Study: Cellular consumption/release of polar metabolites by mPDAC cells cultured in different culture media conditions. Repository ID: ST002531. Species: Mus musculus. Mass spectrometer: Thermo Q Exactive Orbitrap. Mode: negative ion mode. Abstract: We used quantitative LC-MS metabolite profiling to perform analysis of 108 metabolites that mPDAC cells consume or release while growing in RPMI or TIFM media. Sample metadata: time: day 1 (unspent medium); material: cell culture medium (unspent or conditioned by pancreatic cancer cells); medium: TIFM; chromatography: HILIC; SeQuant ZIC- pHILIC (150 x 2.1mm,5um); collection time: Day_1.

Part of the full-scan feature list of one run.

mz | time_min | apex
238.912 | 11.64 | 2.6e4
456.850 | 11.64 | 2.1e4
438.988 | 11.64 | 2.1e4
272.926 | 11.66 | 2.2e5
332.893 | 11.66 | 2.0e5
350.904 | 11.66 | 1.3e5
374.850 | 11.66 | 8.4e4
283.032 | 11.66 | 5.9e4
336.890 | 11.66 | 5.8e4
156.937 | 11.66 | 2.8e4
74.025 | 11.66 | 2.6e4
410.871 | 11.68 | 9.8e4
318.982 | 11.68 | 6.9e4
412.029 | 11.68 | 2.9e4
176.953 | 11.68 | 2.8e4
174.940 | 11.68 | 2.3e4
163.026 | 11.68 | 2.2e4
256.920 | 11.70 | 3.1e4
488.848 | 11.70 | 2.4e4
81.047 | 11.70 | 2.1e4
385.960 | 11.70 | 2.0e4
565.053 | 11.72 | 8.8e4
580.103 | 11.72 | 5.2e4
356.901 | 11.72 | 4.6e4
470.924 | 11.72 | 3.5e4
294.883 | 11.72 | 3.5e4
240.007 | 11.72 | 2.2e4
260.894 | 11.72 | 2.0e4
402.981 | 11.72 | 2.0e4
408.882 | 11.74 | 1.7e5
235.994 | 11.74 | 1.3e5
313.972 | 11.74 | 1.2e5
390.872 | 11.74 | 7.7e4
176.945 | 11.74 | 6.2e4
254.930 | 11.74 | 4.0e4
470.838 | 11.74 | 2.7e4
133.993 | 11.74 | 2.3e4
338.890 | 11.74 | 2.2e4
132.869 | 11.74 | 2.1e4
116.961 | 11.74 | 1.9e4
